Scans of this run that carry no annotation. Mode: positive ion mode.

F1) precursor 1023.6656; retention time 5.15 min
210.131 7
224.148 7
417.267 2
419.247 7
489.293 2
546.346 2
562.341 3
602.377 3
603.376 2
618.371 12
619.377 4
760.463 29
761.465 13
762.466 4
773.468 2
869.531 3
883.543 3
1005.656 4
1006.659 3
1020.681 2
1021.686 11
1023.665 100

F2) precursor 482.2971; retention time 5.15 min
364.313 42
365.316 11
400.291 100
401.295 27
402.289 34
403.292 6
446.319 5
482.296 7

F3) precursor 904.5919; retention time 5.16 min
210.131 20
224.148 17
225.155 4
391.251 8
518.357 4
606.373 11
607.378 5
618.372 59
619.375 24
620.376 6
632.387 4
633.390 4
634.367 12
660.387 4
690.397 8
830.517 34
831.521 16
832.521 6
886.578 4
901.597 9
902.604 14
904.592 100

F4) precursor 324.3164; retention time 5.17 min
69.036 5
71.052 7
83.055 7
88.081 16
95.055 5
97.036 4
97.072 5
114.064 5
135.093 6
142.098 7
156.116 20
170.133 22
184.150 15
198.167 12
212.183 9
226.200 7
254.234 9
268.251 4
282.305 3
284.283 40
285.287 8
324.315 100

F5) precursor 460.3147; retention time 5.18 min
102.062 6
144.078 4
162.091 15
364.313 32
365.317 7
392.309 11
400.291 100
401.295 26
402.289 37
403.293 5
428.287 37
429.291 11
430.284 14
460.314 6

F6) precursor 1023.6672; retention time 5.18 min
210.131 20
211.135 3
224.149 25
225.151 3
362.186 3
419.246 6
489.291 3
546.350 3
562.346 3
602.377 6
603.378 3
616.390 4
618.375 13
619.380 5
760.463 22
761.465 13
1005.658 4
1006.662 3
1019.676 10
1020.672 11
1021.683 51
1023.668 100

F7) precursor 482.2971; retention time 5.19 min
364.313 30
365.317 7
400.291 100
401.295 27
402.289 34
403.292 6
482.297 6

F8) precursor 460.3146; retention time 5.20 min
102.063 6
144.078 5
162.091 15
364.313 30
365.317 7
392.309 11
400.291 100
401.294 27
402.289 34
403.292 5
428.287 38
429.291 11
430.286 14
460.314 6

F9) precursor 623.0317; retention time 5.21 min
156.117 3
210.132 9
289.931 6
331.945 8
351.951 6
353.948 4
393.965 17
413.970 10
415.965 11
455.983 15
457.978 4
475.990 16
477.985 30
540.004 77
541.007 9
558.015 23
623.031 100

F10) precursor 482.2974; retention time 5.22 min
364.313 35
365.317 9
400.291 100
401.295 26
402.289 34
403.292 6
446.320 4
482.297 5

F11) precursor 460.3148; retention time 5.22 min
102.063 7
144.078 5
162.091 15
364.313 42
365.317 11
392.309 15
393.312 4
400.291 100
401.295 29
402.289 35
403.292 6
428.288 38
429.290 11
430.285 13
460.314 5

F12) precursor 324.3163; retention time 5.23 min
69.036 5
71.051 5
86.029 5
88.081 22
95.055 4
97.034 4
97.070 5
111.052 4
111.089 4
114.063 6
135.093 5
142.100 8
156.115 27
170.133 24
184.149 14
198.167 17
212.183 10
219.192 5
226.199 8
240.217 8
254.235 9
324.316 100

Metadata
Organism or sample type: Moorena bouillonii
Mass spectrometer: impact HD
Setting: Paracel Islands
Material: cyanobacterial biomass
Latitude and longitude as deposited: 16.85 N, 112.35 E
Shrimp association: shrimp
Extract: dichloromethane-methanol (2:1)
Project: Moorena bouillonii extracts
Accession: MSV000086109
